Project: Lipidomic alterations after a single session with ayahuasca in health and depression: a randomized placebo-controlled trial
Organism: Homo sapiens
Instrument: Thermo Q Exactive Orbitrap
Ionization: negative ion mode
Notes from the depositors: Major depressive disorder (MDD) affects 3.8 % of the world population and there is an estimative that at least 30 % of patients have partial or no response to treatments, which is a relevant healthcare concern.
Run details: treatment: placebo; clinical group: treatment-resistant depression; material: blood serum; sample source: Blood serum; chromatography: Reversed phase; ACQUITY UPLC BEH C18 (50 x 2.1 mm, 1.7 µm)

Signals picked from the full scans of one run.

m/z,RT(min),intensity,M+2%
478.9339,1.92,2.6e5,-
402.9998,1.92,2.3e5,-
181.0093,1.92,1.6e5,-
256.9580,1.92,1.6e5,-
282.9481,1.92,1.5e5,-
500.9703,1.92,1.4e5,-
463.0121,1.92,1.4e5,-
522.9522,1.92,1.4e5,-
455.0135,1.92,1.2e5,-
578.8933,1.92,1.2e5,-
174.0019,1.92,1.0e5,-
280.9796,1.92,9.7e4,-
300.0095,1.92,8.1e4,-
358.8915,1.92,7.1e4,-
344.9304,1.92,6.9e4,-
475.8535,1.92,6.7e4,-
155.0323,1.92,5.9e4,-
144.0277,1.93,2.0e5,-
118.0411,1.93,8.5e4,-
147.0130,1.93,7.0e4,-
364.9510,1.93,6.4e4,-
547.3103,1.93,6.1e4,-
322.9483,1.93,5.8e4,-
337.9094,1.94,7.7e4,-
122.0248,1.94,6.5e4,-
231.9434,1.94,6.2e4,-
146.9598,1.97,1.2e5,-
257.1030,1.97,6.3e4,-
146.9183,1.97,6.3e4,-
172.9651,1.98,7.9e4,-
275.9713,2.01,6.7e4,-
247.1702,2.03,6.7e4,-
267.2330,2.04,6.0e4,-
163.0764,2.04,5.8e4,-
165.0192,2.06,6.2e4,-
277.2173,2.08,2.3e5,-
654.8081,2.08,9.0e4,-
286.9509,2.11,6.0e4,-
155.0082,2.12,6.5e4,-
283.1551,2.13,5.8e4,-
214.9685,2.14,7.1e4,-
375.1660,2.14,6.3e4,-
352.8570,2.14,6.2e4,-
212.9282,2.14,5.6e4,-
134.8652,2.16,7.5e4,-
259.1187,2.16,6.3e4,-
172.9501,2.17,9.4e4,-
229.1079,2.17,5.6e4,-
228.2048,2.18,2.0e5,-
350.8500,2.19,7.4e4,-
327.2330,2.22,2.0e5,-
573.8049,2.22,7.0e4,-
357.1918,2.22,5.8e4,-
172.9656,2.23,9.0e4,-
301.1658,2.23,5.9e4,-
345.1555,2.24,6.1e4,-
516.8092,2.24,5.9e4,-
225.1496,2.24,5.8e4,-
141.0259,2.25,7.3e4,-
330.9559,2.27,1.4e5,-
258.9161,2.27,5.7e4,-
300.9121,2.28,8.2e4,-
155.0081,2.28,6.1e4,-
330.9017,2.30,1.4e5,-
352.9486,2.30,1.0e5,-
116.0798,2.32,6.0e4,-
408.8793,2.33,7.1e4,-
195.1027,2.33,5.7e4,-
516.8644,2.33,5.6e4,-
122.0248,2.33,5.6e4,-
171.0663,2.35,7.5e4,-
213.1133,2.35,6.5e4,-
357.9747,2.35,6.1e4,-
202.0261,2.37,6.6e4,-
141.0620,2.40,1.4e5,-
375.2023,2.40,6.1e4,-
131.0614,2.42,7.4e4,-
141.0111,2.43,3.0e5,-
173.0455,2.43,6.9e4,-
140.9723,2.44,1.4e5,-
283.1915,2.45,6.1e4,-
572.8053,2.49,1.3e5,-
134.8652,2.51,7.7e4,-
431.2284,2.51,6.7e4,-
319.0337,2.53,6.4e4,-
146.9187,2.53,5.8e4,-
140.9724,2.54,1.4e5,-
290.1692,2.54,7.2e4,-
343.1760,2.54,6.5e4,-
303.1450,2.54,6.3e4,-
257.1031,2.55,6.2e4,-
334.9383,2.55,5.7e4,-
475.8536,2.58,6.6e4,-
141.0615,2.59,1.4e5,-
271.1189,2.59,7.4e4,-
452.8727,2.60,8.1e4,-
274.8795,2.61,8.5e4,-
146.9601,2.63,1.1e5,-
141.0262,2.63,6.5e4,-
131.0350,2.63,6.0e4,-
360.8788,2.63,6.0e4,-
169.1235,2.63,5.8e4,-
508.8126,2.64,1.2e5,-
140.9735,2.65,1.2e5,-
125.9001,2.65,1.0e5,-
352.8571,2.65,8.5e4,-
410.1622,2.65,5.8e4,-
392.8508,2.66,7.1e4,-
376.9438,2.66,6.6e4,-
141.0626,2.68,1.2e5,-
227.0925,2.68,5.9e4,-
519.2802,2.69,6.1e4,-
452.2941,2.70,7.2e4,-
259.1552,2.70,6.6e4,-
172.9507,2.71,7.9e4,-
276.9685,2.73,6.4e4,-
375.2025,2.73,6.3e4,-
387.2025,2.73,6.1e4,-
375.1660,2.74,5.9e4,-
489.2481,2.74,5.9e4,-
239.0957,2.74,5.8e4,-
205.1597,2.75,1.5e5,-
197.0818,2.75,5.6e4,-
294.8883,2.76,2.3e5,-
474.9079,2.77,5.6e4,-
512.8384,2.79,1.3e5,-
140.9736,2.79,1.1e5,-
234.9288,2.79,9.6e4,-
294.9426,2.79,6.8e4,-
215.1652,2.79,5.7e4,-
436.8583,2.80,9.3e4,-
285.2073,2.80,6.3e4,-
193.0869,2.80,6.3e4,-
361.1869,2.80,5.8e4,-
146.9604,2.81,1.1e5,-
489.2476,2.81,6.0e4,-
197.1183,2.81,5.7e4,-
291.0076,2.84,8.7e4,-
357.1918,2.84,5.9e4,-
155.0082,2.84,5.6e4,-
357.9746,2.85,6.2e4,-
117.0194,2.86,7.7e4,-
259.1187,2.86,7.3e4,-
123.0564,2.86,6.8e4,-
245.1030,2.86,6.3e4,-
251.1483,2.87,6.5e4,-
146.9611,2.89,9.4e4,-
573.8047,2.89,7.2e4,-
243.1601,2.89,6.8e4,-
141.0112,2.90,2.8e5,-
140.9721,2.90,1.4e5,-
113.0609,2.91,7.9e4,-
355.0106,2.91,7.4e4,-
448.8462,2.92,1.1e5,-
172.9508,2.92,8.7e4,-
313.1653,2.92,7.5e4,-
141.0111,2.93,2.7e5,-
154.9951,2.93,6.6e4,-
312.8988,2.95,2.8e5,-
375.2208,2.95,1.3e5,-
293.9455,2.95,8.5e4,-
257.1396,2.95,7.5e4,-
311.9016,2.96,3.7e5,-
293.8911,2.96,3.5e5,-
361.2361,2.96,1.5e5,-
141.0629,2.96,1.2e5,-
155.0083,2.96,6.6e4,-
147.9702,2.96,6.1e4,-
494.8280,2.97,1.0e5,-
372.8652,2.98,1.5e5,-
141.0273,2.98,6.1e4,-
431.8351,3.00,6.6e4,-
256.9194,3.01,1.4e5,-
127.0765,3.01,7.5e4,-
183.0047,3.01,6.5e4,-
303.1450,3.01,6.1e4,-
290.8835,3.02,6.5e4,-
129.0194,3.05,9.1e4,-
229.1444,3.05,6.2e4,-
393.9042,3.06,1.7e5,-
430.8356,3.06,1.6e5,-
310.9565,3.06,6.3e4,-
389.1817,3.06,6.1e4,-
217.1081,3.07,7.2e4,-
278.0006,3.08,2.7e5,-
331.1763,3.08,6.9e4,-
333.1554,3.08,6.2e4,-
116.0798,3.10,6.4e4,-
394.9028,3.10,5.7e4,-
442.8666,3.11,1.4e5,-
130.9922,3.11,1.3e5,-
146.9600,3.11,1.2e5,-
451.8752,3.11,1.2e5,-
283.1916,3.11,8.1e4,-
529.8519,3.11,5.7e4,-
537.3470,3.12,9.8e4,-
241.1809,3.12,8.4e4,-
347.1713,3.12,8.1e4,-
410.1621,3.12,7.0e4,-
337.1429,3.13,7.4e4,-
216.9860,3.15,1.0e5,-
125.8998,3.17,1.1e5,-
146.9707,3.17,9.3e4,-
225.1495,3.17,7.0e4,-
146.9185,3.17,6.4e4,-
197.0203,3.17,5.9e4,-
140.9722,3.18,1.3e5,-
243.1601,3.18,6.9e4,-
255.1239,3.18,6.5e4,-
271.1188,3.19,7.1e4,-
310.9566,3.19,7.0e4,-
493.3389,3.19,6.3e4,-
154.0146,3.19,6.3e4,-
113.0245,3.19,6.2e4,-
301.1294,3.19,5.7e4,-
211.9313,3.22,8.2e4,-
172.9504,3.22,7.6e4,-
327.2539,3.22,6.6e4,-
197.0821,3.22,5.9e4,-
368.9028,3.23,6.2e4,-
375.1661,3.23,6.2e4,-
146.9720,3.24,1.4e5,-
230.9345,3.24,6.3e4,-
235.9209,3.24,6.3e4,-
370.9230,3.24,5.9e4,-
360.9767,3.26,2.6e5,-
163.0764,3.26,7.6e4,-
355.0106,3.26,6.0e4,-
457.9984,3.27,1.1e5,-
212.9285,3.27,6.6e4,-
191.1077,3.27,6.4e4,-
408.8696,3.28,1.5e5,-
131.0614,3.28,9.3e4,-
568.9479,3.28,8.9e4,-
261.1343,3.28,6.1e4,-
141.0112,3.29,2.6e5,-
146.9602,3.29,1.1e5,-
217.1081,3.29,7.7e4,-
327.1806,3.29,7.2e4,-
403.1971,3.29,6.1e4,-
136.0166,3.29,6.1e4,-
217.0860,3.31,1.8e5,-
396.9824,3.31,1.2e5,-
271.9257,3.31,8.8e4,-
267.2330,3.31,8.3e4,-
265.1479,3.31,7.9e4,-
272.9229,3.31,7.3e4,-
538.9982,3.33,1.8e5,-
550.8399,3.33,9.8e4,-
353.9292,3.33,7.8e4,-
189.9795,3.33,6.9e4,-
149.0094,3.33,6.1e4,-
373.8975,3.34,2.7e5,-
467.3120,3.34,1.6e5,-
412.8739,3.34,1.3e5,-
276.9314,3.34,1.2e5,-
472.9168,3.34,1.1e5,-
253.1444,3.34,6.7e4,-
375.1657,3.34,6.6e4,-
169.1234,3.34,5.8e4,-
470.2792,3.35,1.1e5,-
197.0820,3.35,6.4e4,-
412.9502,3.37,1.4e5,-
468.8367,3.37,1.1e5,-
301.0107,3.37,1.0e5,-
415.2336,3.37,8.2e4,-
376.9438,3.37,7.7e4,-
257.1395,3.37,7.5e4,-
235.9208,3.37,7.4e4,-
537.3464,3.37,6.9e4,-
357.1918,3.37,6.0e4,-
209.9341,3.38,2.1e5,-
221.9993,3.38,1.1e5,-
316.9125,3.38,1.1e5,-
257.1029,3.38,8.8e4,-
271.1188,3.38,7.2e4,-
418.9545,3.38,6.7e4,-
334.9700,3.38,6.0e4,-
452.2938,3.38,5.9e4,-
493.3387,3.38,5.8e4,-
336.9518,3.39,2.3e5,-
216.9179,3.39,2.3e5,-
532.9812,3.39,2.1e5,-
217.0171,3.39,1.8e5,-
614.9844,3.39,1.6e5,-
203.9827,3.39,1.4e5,-
395.9824,3.39,1.0e5,-
184.0102,3.39,9.2e4,-
301.0018,3.39,7.7e4,-
123.0564,3.39,7.4e4,-
510.9180,3.39,6.7e4,-
197.0203,3.39,5.7e4,-
343.0369,3.40,3.4e5,-
366.8859,3.40,3.0e5,-
344.9988,3.40,2.9e5,-
203.9908,3.40,1.9e5,-
157.0355,3.40,1.7e5,-
434.9319,3.40,1.3e5,-
378.9850,3.40,1.3e5,-
178.9782,3.40,1.0e5,-
501.0266,3.40,1.0e5,-
178.9506,3.40,9.3e4,-
159.0148,3.40,9.2e4,-
599.0067,3.40,8.6e4,-
309.0319,3.40,8.5e4,-
431.2285,3.40,7.8e4,-
225.1134,3.40,7.3e4,-
147.9702,3.40,7.2e4,-
173.0453,3.40,6.7e4,-
339.2902,3.40,6.3e4,-
188.0051,3.40,6.0e4,-
155.1078,3.40,6.0e4,-
122.0248,3.40,5.9e4,-
354.9256,3.40,5.7e4,-
314.9156,3.42,3.0e5,-
476.9845,3.42,2.9e5,31
390.9138,3.42,2.7e5,-
365.0316,3.42,2.6e5,-
176.9809,3.42,1.9e5,-
412.8948,3.42,1.9e5,-
382.0126,3.42,1.5e5,-
345.0347,3.42,1.0e5,-
279.0390,3.42,8.9e4,-
188.9718,3.42,8.7e4,-
243.1602,3.42,6.3e4,-
301.1293,3.42,6.2e4,-
257.9457,3.42,6.1e4,-
223.0272,3.42,5.6e4,-
379.0037,3.43,3.4e5,-
375.9955,3.43,3.1e5,-
318.9950,3.43,3.0e5,-
400.9982,3.43,2.9e5,-
330.8926,3.43,2.5e5,-
264.9461,3.43,1.9e5,-
330.9471,3.43,1.7e5,-
302.9990,3.43,1.4e5,-
194.9280,3.43,1.3e5,-
222.9765,3.43,1.2e5,-
364.9281,3.43,1.2e5,-
414.8728,3.43,1.0e5,-
412.9373,3.43,8.3e4,-
139.0230,3.43,7.3e4,-
387.2024,3.43,6.8e4,-
231.0873,3.43,6.4e4,-
552.9712,3.43,6.0e4,-
141.0116,3.44,2.4e5,-
216.9889,3.44,2.1e5,-
336.8937,3.44,1.3e5,-
367.8859,3.44,7.1e4,-
217.0117,3.45,3.5e5,-
334.8966,3.45,2.6e5,-
201.0356,3.45,1.5e5,-
344.0384,3.45,1.2e5,-
442.0198,3.45,8.5e4,-
363.0077,3.45,6.8e4,-
425.0404,3.45,6.8e4,-
174.9924,3.46,2.6e5,-
217.0887,3.46,2.1e5,-
517.0038,3.46,2.0e5,-
314.9804,3.46,1.9e5,-
269.0132,3.46,1.7e5,-
201.1020,3.46,6.2e4,-
194.9557,3.48,2.4e5,-
392.8925,3.48,1.0e5,-
523.0207,3.48,1.0e5,-
238.9959,3.48,8.1e4,-
346.8786,3.49,3.6e5,-
237.9505,3.49,1.4e5,-
444.8636,3.49,8.3e4,-
274.9621,3.49,8.1e4,-
245.1031,3.49,6.8e4,-
428.9149,3.50,1.2e5,-
261.1341,3.50,5.8e4,-
365.8886,3.51,1.4e5,-
194.9817,3.51,7.9e4,-
375.1660,3.51,6.8e4,-
131.0614,3.52,6.7e4,-
469.8853,3.54,2.5e5,-
224.9928,3.54,1.7e5,-
216.9187,3.54,1.6e5,-
146.9598,3.54,1.0e5,-
490.8732,3.54,1.0e5,-
167.0713,3.54,6.2e4,-
512.8384,3.54,5.8e4,-
289.9085,3.55,1.5e5,-
442.9798,3.55,1.3e5,-
206.9804,3.55,9.4e4,-
127.8973,3.55,7.9e4,-
271.2281,3.55,7.4e4,-
431.2286,3.55,7.2e4,-
320.9928,3.55,6.6e4,-
114.9363,3.55,6.3e4,-
251.1483,3.55,5.8e4,-
217.0174,3.56,1.5e5,-
270.8986,3.56,1.3e5,-
216.9858,3.56,9.7e4,-
259.1554,3.56,8.0e4,-
314.8734,3.56,7.9e4,-
489.2477,3.56,7.4e4,-
172.1060,3.56,6.6e4,-
